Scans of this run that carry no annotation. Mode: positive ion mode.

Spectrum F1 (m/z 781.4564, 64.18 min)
strong (>30%): 497.4392 722.4839 738.6294
medium (5-30%): 164.1570 264.1888 414.0680 415.4181 435.4491 443.5288 478.5135 601.7640 618.8008 619.7587 750.4663 762.8810 763.7474
weak (<5%): 389.4587 745.8246

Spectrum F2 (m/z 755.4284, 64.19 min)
strong (>30%): 379.3915 380.4241 381.3503 738.4133
medium (5-30%): 339.9739 340.9877 342.1052 362.4215 363.4225 695.6403 696.5488 712.5691 736.5818 737.7338
weak (<5%): 237.0128 263.3020 266.3140 364.2915 397.4814 614.5494 725.6084

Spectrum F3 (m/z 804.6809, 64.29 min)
strong (>30%): 183.9968 651.6005
medium (5-30%): 663.5806 706.5780 745.6188
weak (<5%): 341.2611 538.3402 786.6587

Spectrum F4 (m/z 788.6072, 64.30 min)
strong (>30%): 183.9639 392.2946 393.2653
medium (5-30%): 394.2711 395.3884 396.4153 397.3593 603.6956 770.6831
weak (<5%): 364.1821 647.5490

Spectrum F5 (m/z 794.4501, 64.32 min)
strong (>30%): 264.2603 614.6812 632.6573
medium (5-30%): 616.6388
weak (<5%): 368.4295

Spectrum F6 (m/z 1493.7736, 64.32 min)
strong (>30%): 274.9685
medium (5-30%): 95.0853 256.9576 311.2567 337.2723 597.4857 623.5015
weak (<5%): 91.0542 93.0695 105.0695 109.1011 119.0851 133.1010 176.9921 184.0736 195.0025 203.1788 1297.7131

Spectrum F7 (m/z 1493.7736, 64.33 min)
strong (>30%): 871.4469 897.4581
medium (5-30%): 597.5078 623.5283
weak (<5%): 853.5627 872.4275 879.4866 895.4758 921.4945

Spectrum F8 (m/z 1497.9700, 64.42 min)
strong (>30%): 872.4530 873.5166 874.5474 897.5159 898.6122 899.5884 900.5824
medium (5-30%): 598.5950 599.5482 600.5817 623.6304 624.5009 625.6315 626.4850 847.5067 856.5885 871.5236 875.6289 881.5527 901.5704 924.6086 1479.3041

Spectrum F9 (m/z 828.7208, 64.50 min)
strong (>30%): 810.7834
medium (5-30%): 184.0384 554.6282 576.6594 648.8414 666.7338 687.7792 765.7145 769.7444 770.5623
weak (<5%): 326.3375 518.4431 526.5942 558.5052 560.6093 573.3485 662.6045 665.7705 672.8430 749.6212 766.5560 773.8596

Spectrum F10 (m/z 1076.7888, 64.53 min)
strong (>30%): 1076.7781
medium (5-30%): 426.3342 442.2411 551.4741 691.7904 748.5591 765.6512 766.6853
weak (<5%): 328.2954 377.1936 470.3154 498.3325 594.6896 627.5497 726.4867 772.5043 792.6240 893.9314 1041.5245 1044.7235 1058.9888 1059.7888

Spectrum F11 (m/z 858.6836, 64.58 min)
strong (>30%): 183.9488 673.6205 771.4746
medium (5-30%): 208.0242 651.6205 691.6060 760.6323 815.6123
weak (<5%): 594.6541 840.7518

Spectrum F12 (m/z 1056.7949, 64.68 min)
strong (>30%): 651.5521
medium (5-30%): 649.6284
weak (<5%): 406.4902 430.3880 1038.9832

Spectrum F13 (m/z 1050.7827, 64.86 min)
strong (>30%): 526.3618 764.6133
medium (5-30%): 412.2696 443.2303 544.2367 618.3160 620.5824 632.7074 690.5325 725.6592 746.7776 867.7970 920.5503 1006.6816 1032.8933
weak (<5%): 428.4111 463.2190 511.7207 605.9548 666.7141 990.9456 1035.1453

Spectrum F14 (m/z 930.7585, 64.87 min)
strong (>30%): 686.6946 827.4393 870.8569 894.8820 912.1276 913.2350
medium (5-30%): 348.2202 431.2622 477.4564 520.6296 561.7133 651.7855 662.2852 667.2966 687.6901 727.7839 833.5591 853.9406 869.8966 871.6550 885.1277 899.5822

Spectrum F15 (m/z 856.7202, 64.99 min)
strong (>30%): 366.4381 673.4287 694.1805 715.5359 797.5023 821.0225 838.7601
medium (5-30%): 184.0304 404.3248 533.2395 553.4573 618.5975 665.4459 758.4423 782.5988 795.3914 799.3582 802.9385 812.5658 823.5737 837.8188

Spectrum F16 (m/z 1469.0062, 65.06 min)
strong (>30%): 597.5498 853.5576 854.5665 871.5271 872.5219 893.5555
medium (5-30%): 748.7178 825.3290 843.4240 845.5187 846.7377 847.3567 869.4459 873.5793 875.4991 876.4215 880.5820 894.5029 921.3762 922.5326 1381.4014 1469.0039

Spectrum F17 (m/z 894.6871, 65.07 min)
strong (>30%): 146.9814
medium (5-30%): 95.0854 184.0729 467.2517 689.6428 711.6243
weak (<5%): 97.1011 109.1009 265.2517

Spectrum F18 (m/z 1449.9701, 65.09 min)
strong (>30%): 574.6556 599.5147 823.1464 847.5443 848.4830 849.4851 850.7529 851.5781 852.6263 873.5415 874.6395 875.8944 876.7025 1432.2753
medium (5-30%): 576.6172 625.6331 872.8337 1030.7838 1181.0817 1387.3663 1391.1110 1417.1774

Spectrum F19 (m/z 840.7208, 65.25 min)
strong (>30%): 655.6154 822.7897
medium (5-30%): 269.7753 297.2440 409.4190 553.6942 633.8702 642.3746 656.4634 659.6070 660.6999 662.9858 678.6907 699.7074 742.8197 752.7733 753.5082 781.6143 797.2003 802.8884 805.1206 823.6619

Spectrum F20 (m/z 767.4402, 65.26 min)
strong (>30%): 375.3931 393.4127 587.7067 669.6439 750.4070
medium (5-30%): 253.1871 264.2675 265.1965 340.1432 363.4072 587.0742 605.6373 626.5344 628.7039 670.6837 673.2703 696.0514 711.8840 749.7507 753.4130 758.5170
weak (<5%): 748.9384

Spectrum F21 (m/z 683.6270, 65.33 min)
strong (>30%): 429.1429 665.6914
medium (5-30%): 293.3510 311.2565 341.1443 355.0623 384.4316 445.2482 494.7103 578.5806 666.7593
weak (<5%): 267.0165 353.1870 385.3705 409.4630 410.4688 479.6505 561.4804

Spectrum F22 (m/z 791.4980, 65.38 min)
strong (>30%): 417.4903 649.5507 650.6390 748.6636 774.5037
medium (5-30%): 184.1407 186.0415 322.0131 371.2085 378.2844 407.4074 451.7362 464.4065 493.9323 499.3574 551.6836 606.5944 630.0212 694.2515 699.6464 709.5487 766.0160

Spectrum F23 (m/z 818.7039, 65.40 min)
strong (>30%): 380.2747 395.4123 566.3375 695.7284 775.5068 789.4601 791.6115 800.7625
medium (5-30%): 438.1353 439.4315 478.2312 605.5525

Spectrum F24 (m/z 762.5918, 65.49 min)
strong (>30%): 184.0193
medium (5-30%): 185.0250 473.2518 616.7568
weak (<5%): 478.3143 524.4436 630.7863 638.5436 639.3613 650.6093 664.5320 719.6351 742.8412 743.9629

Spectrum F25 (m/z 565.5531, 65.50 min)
strong (>30%): 281.2447 282.3330 407.4756 547.6479
medium (5-30%): 155.1890 187.1174 221.0906 262.2579 265.1549 285.2841 310.3356 333.3165 335.2625 377.3920 405.4461 425.3318 453.5536 509.2562 523.3350 524.2150 529.6716 535.0584

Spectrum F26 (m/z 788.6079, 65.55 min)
strong (>30%): 183.9607
medium (5-30%): 647.6876 770.7286
weak (<5%): 404.3643 504.2578 759.9038

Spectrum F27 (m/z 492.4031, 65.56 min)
strong (>30%): 447.3287
medium (5-30%): 196.0390 289.1099 324.2670 344.2758 413.3491 437.3035 439.4099 446.0006 470.2030 474.5092 475.7043
weak (<5%): 121.1596 165.1174 208.0743 236.2354 241.0206 294.3524 307.2668 404.2899 448.5324 450.8234

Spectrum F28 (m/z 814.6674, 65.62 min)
strong (>30%): 184.0728 197.0803 756.3576
medium (5-30%): 95.0853 164.0077 673.5142
weak (<5%): 107.0853 109.1008 120.9659 121.1009 123.1165 135.1165 137.1317 149.1321 651.5317

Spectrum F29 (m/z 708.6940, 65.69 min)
strong (>30%): 495.2640 551.3275 607.3900
medium (5-30%): 264.2681 663.4518
weak (<5%): 184.0741

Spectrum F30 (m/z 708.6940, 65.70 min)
strong (>30%): 664.5325
medium (5-30%): 183.9316 195.1157 435.3053 452.5515 522.3564 550.3494 582.5043 631.8193 649.6558 663.4767 691.4307 693.5728
weak (<5%): 225.1180 307.2985 457.1774 611.6701 652.4899 653.4089 684.0774 690.7219

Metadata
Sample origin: Mus musculus
Instrument: LTQ Orbitrap Velos
Extract: MPLEx chloroform/methanol, lipid phase
Method: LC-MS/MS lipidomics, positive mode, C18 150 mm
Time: 2 days
Treatment: wild-type West Nile virus
Strain: C57BL/6J
Material: brain cortex
Project: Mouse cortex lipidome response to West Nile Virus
